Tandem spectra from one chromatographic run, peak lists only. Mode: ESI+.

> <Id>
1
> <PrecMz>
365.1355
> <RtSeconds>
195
m/e	height
99.119	0.03
107.045	0.03
121.068	0.03
157.061	0.02
163.090	0.02
182.177	0.02
185.078	0.03
193.101	0.02
233.075	0.02
233.117	0.02
243.102	0.03
249.081	0.01
275.123	0.01
303.165	0.02
305.257	0.02
346.172	0.02
349.199	0.02
365.137	1.00

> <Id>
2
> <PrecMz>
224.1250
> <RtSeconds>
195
m/e	height
104.999	0.84
108.048	0.78
141.086	0.78
157.102	0.26
177.000	0.26
179.111	1.00
203.059	0.16
207.080	0.59

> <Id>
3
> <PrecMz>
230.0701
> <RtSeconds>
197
m/e	height
105.034	1.00
106.034	0.10
149.061	0.20
149.860	0.06
150.036	0.07
150.065	0.31
160.991	0.13
163.025	0.14
178.987	0.12
181.038	0.07
197.011	0.30
198.021	0.04
207.052	0.07
212.040	0.08
212.098	0.28
213.106	0.05
215.021	0.43
230.070	0.32

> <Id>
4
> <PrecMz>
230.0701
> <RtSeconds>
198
m/e	height
83.050	0.73
100.995	0.59
104.993	0.68
146.025	0.51
148.085	0.48
149.060	0.64
150.033	0.90
150.053	0.59
162.997	0.56
169.099	0.54
179.002	0.56
193.096	0.54
194.132	0.66
211.096	1.00
212.102	0.65
213.125	0.57
214.097	0.50
215.021	0.98

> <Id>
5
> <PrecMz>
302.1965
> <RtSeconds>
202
m/e	height
106.028	0.26
132.092	0.17
136.121	0.23
142.077	0.19
145.083	0.37
149.055	0.21
157.040	0.26
171.114	0.21
181.045	0.29
188.094	1.00
233.090	0.22
256.185	0.27
257.127	0.22
263.131	0.26
267.148	0.18
267.184	0.22
273.061	0.30
297.121	0.30

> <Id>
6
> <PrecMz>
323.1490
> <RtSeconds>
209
m/e	height
95.087	0.12
105.027	0.16
141.069	0.18
151.060	0.12
166.079	0.15
168.096	0.14
181.163	0.12
187.121	0.13
206.070	0.23
210.108	0.14
227.074	0.12
288.197	0.15
289.197	0.16
305.232	0.12
307.151	0.16
321.152	0.22
321.205	0.21
323.151	1.00

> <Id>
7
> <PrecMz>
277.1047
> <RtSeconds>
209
m/e	height
99.043	0.89
158.082	0.76
179.094	0.89
195.142	0.78
201.182	1.00
213.069	0.67
225.141	0.73
232.165	0.57
235.028	0.78
253.106	0.19
257.174	0.54

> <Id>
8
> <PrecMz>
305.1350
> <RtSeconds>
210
m/e	height
105.029	0.14
107.052	0.13
125.058	0.10
127.064	0.17
170.822	0.12
188.130	0.11
188.155	0.07
209.143	0.17
258.196	0.09
261.157	0.13
267.035	0.11
269.047	0.12
279.167	0.09
287.207	0.10
303.050	0.15
303.161	0.10
303.198	0.07
305.134	1.00

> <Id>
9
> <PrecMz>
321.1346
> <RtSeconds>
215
m/e	height
95.050	0.59
105.030	0.80
141.096	1.00
165.096	0.85
167.098	0.51
176.103	0.72
177.097	0.55
195.101	0.66
217.109	0.46
223.159	0.59
251.140	0.66
269.233	0.54
279.206	0.51
284.082	0.61
303.193	0.72
319.089	0.35
319.112	0.57
319.147	0.80

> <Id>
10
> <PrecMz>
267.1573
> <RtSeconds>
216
m/e	height
109.097	1.00
113.058	0.55
125.054	0.82
137.050	0.67
145.106	0.64
154.813	0.24
162.138	0.96
174.103	0.17
175.108	0.78
183.055	0.83
222.090	0.54
231.169	0.58
248.142	0.77
249.150	0.64
263.076	0.54
264.969	0.27
265.133	0.36

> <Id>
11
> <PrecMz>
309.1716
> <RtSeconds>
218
m/e	height
105.034	0.23
142.082	0.28
145.088	0.19
167.149	0.17
187.059	0.26
206.109	0.23
225.119	0.22
231.042	0.18
244.155	0.22
254.167	0.23
275.193	0.31
291.132	0.18
291.198	0.22
293.146	0.19
293.225	0.43
307.082	0.23
307.193	0.22
309.169	1.00

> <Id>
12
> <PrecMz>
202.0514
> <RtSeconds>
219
m/e	height
160.894	0.30
183.127	0.98
184.176	1.00

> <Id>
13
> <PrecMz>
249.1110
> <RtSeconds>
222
m/e	height
107.049	0.07
157.098	0.05
159.090	0.09
159.119	0.05
173.135	0.05
217.077	0.08
223.072	0.05
231.187	0.07
249.115	1.00

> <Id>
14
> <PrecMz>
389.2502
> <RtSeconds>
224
m/e	height
144.101	0.16
149.027	0.26
167.023	0.19
167.068	0.16
217.077	0.67
219.102	0.17
233.084	0.15
235.097	0.19
240.161	0.17
269.127	0.15
284.169	0.17
301.087	0.22
326.112	0.16
327.143	0.18
355.194	0.16
371.202	0.15
387.213	0.17
389.253	1.00

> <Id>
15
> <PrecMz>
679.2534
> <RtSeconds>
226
m/e	height
109.064	0.03
169.083	0.02
256.144	0.02
335.184	0.10
336.196	0.02
337.025	0.04
337.103	0.63
338.109	0.16
351.207	0.02
363.158	0.03
363.169	0.02
365.137	1.00
365.232	0.04
366.140	0.17
367.138	0.07
367.170	0.04
368.208	0.03
429.272	0.03

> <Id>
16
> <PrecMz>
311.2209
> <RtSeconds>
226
m/e	height
111.076	0.33
137.009	0.35
138.091	0.38
151.075	0.35
169.134	0.52
181.129	0.34
189.130	0.54
209.116	0.47
211.150	0.42
211.167	0.39
212.148	0.66
213.172	0.34
249.151	0.33
265.209	0.34
293.150	0.53
293.206	0.48
295.201	0.51
309.194	1.00

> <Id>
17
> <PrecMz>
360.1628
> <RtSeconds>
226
m/e	height
105.031	0.10
152.068	0.06
153.093	0.11
163.073	1.00
164.083	0.14
195.129	0.10
197.121	0.11
219.074	0.06
222.144	0.07
228.126	0.08
229.112	0.08
233.030	0.07
243.133	0.09
261.109	0.09
264.178	0.07
317.157	0.07
341.204	0.09
358.259	0.08

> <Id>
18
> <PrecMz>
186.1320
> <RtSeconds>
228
m/e	height
75.027	0.40
97.062	0.34
97.096	0.24
105.031	0.15
105.939	0.27
106.037	0.20
127.091	0.33
144.145	0.29
147.032	0.24
163.064	0.32
163.117	1.00
163.162	0.06
165.114	0.31
167.142	0.24
181.131	0.46
181.964	0.06
182.126	0.23
186.128	0.78

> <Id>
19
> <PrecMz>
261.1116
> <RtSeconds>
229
m/e	height
179.131	0.04
196.979	0.03
208.087	0.04
232.097	0.02
245.131	0.05
261.113	1.00

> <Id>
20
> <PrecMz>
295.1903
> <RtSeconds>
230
m/e	height
99.079	0.24
133.067	0.26
163.117	0.29
171.078	0.18
197.109	0.21
209.118	0.76
211.068	0.20
215.156	0.27
217.156	0.19
236.153	0.22
237.072	0.23
249.199	0.22
272.068	0.19
277.190	0.21
277.218	0.39
279.142	0.86
293.213	0.23
295.187	1.00

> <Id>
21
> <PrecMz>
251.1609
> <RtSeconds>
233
m/e	height
135.119	1.00
160.129	0.80
196.098	0.53
207.021	0.82
210.912	0.32
211.981	0.72
233.122	0.47
233.165	0.67

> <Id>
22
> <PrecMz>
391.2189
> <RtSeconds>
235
m/e	height
109.064	0.21
163.064	0.23
170.061	0.28
175.099	0.23
227.128	0.43
231.120	0.24
239.132	0.20
243.134	0.20
245.146	0.43
263.082	0.22
271.177	0.23
355.216	0.25
373.228	1.00
374.214	0.24
374.247	0.22
375.182	0.26
389.159	0.32
389.199	0.63

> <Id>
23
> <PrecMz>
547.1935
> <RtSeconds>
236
m/e	height
122.140	0.03
147.096	0.03
168.086	0.03
189.061	0.03
205.109	0.04
233.049	0.03
233.078	0.14
236.177	0.03
257.132	0.03
261.110	0.04
287.105	0.04
336.179	0.03
336.963	0.04
337.106	1.00
338.064	0.06
338.102	0.15
339.064	0.03
339.118	0.03

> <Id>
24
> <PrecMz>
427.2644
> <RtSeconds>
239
m/e	height
149.084	0.07
161.095	0.06
179.130	0.07
184.106	0.06
195.090	0.07
197.097	0.08
209.116	0.07
225.127	0.06
255.075	0.06
278.126	0.06
373.400	0.08
379.108	0.07
385.195	0.08
387.191	0.07
422.990	0.06
425.217	0.07
425.255	0.06
427.268	1.00

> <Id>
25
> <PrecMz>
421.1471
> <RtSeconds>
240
m/e	height
85.100	0.09
149.028	0.06
183.091	0.05
233.112	0.13
239.131	0.07
247.141	0.06
247.163	0.08
249.166	0.06
261.103	0.08
279.051	0.06
338.187	0.09
358.156	0.05
365.122	0.06
395.325	0.06
402.254	0.09
419.171	0.16
419.241	0.17
421.145	1.00

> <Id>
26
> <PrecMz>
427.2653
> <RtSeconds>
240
m/e	height
113.055	0.45
142.089	0.45
173.098	0.32
177.094	0.32
220.148	0.49
221.132	0.32
225.141	0.30
233.096	0.32
235.143	0.34
244.195	0.30
273.032	0.41
291.182	0.35
305.032	0.35
332.216	0.39
369.240	0.35
400.065	0.33
425.207	0.37
425.257	1.00

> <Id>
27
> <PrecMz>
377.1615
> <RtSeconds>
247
m/e	height
149.056	0.11
159.114	0.13
160.986	0.48
161.987	0.14
178.997	0.22
191.030	0.14
196.989	0.13
197.011	0.15
197.086	0.11
206.084	0.14
215.029	0.30
249.094	0.12
258.098	1.00
258.965	0.12
277.064	0.37
293.175	0.11
295.083	0.56
313.093	0.27

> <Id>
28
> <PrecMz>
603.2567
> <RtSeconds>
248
m/e	height
261.109	0.33
262.078	0.03
262.110	0.06
337.102	0.03
363.173	0.04
365.058	0.04
365.136	1.00
366.140	0.15
367.139	0.05
387.207	0.03

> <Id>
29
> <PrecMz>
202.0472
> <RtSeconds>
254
m/e	height
123.077	0.03
165.096	0.10
165.129	0.12
185.157	0.04
188.963	0.04
202.048	1.00

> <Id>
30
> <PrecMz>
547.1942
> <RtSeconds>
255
m/e	height
93.074	0.04
169.095	0.04
209.101	0.04
218.066	0.04
233.079	0.11
236.106	0.04
260.171	0.04
295.147	0.04
308.109	0.04
319.199	0.04
323.168	0.04
337.041	0.14
337.106	1.00
338.105	0.31
339.096	0.08
433.219	0.04
475.277	0.05
478.300	0.04

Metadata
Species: Homo sapiens
Mass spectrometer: maXis
Run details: extract: 80% methanol; method: reverse phase C18, positive ESI, maXis II; treatment: decomposition of donor body outdoors; material: skin swab; clinical group: deceased
Dataset: Postmortem interval prediction using metabolomics - Skin samples during decomposition
Accession: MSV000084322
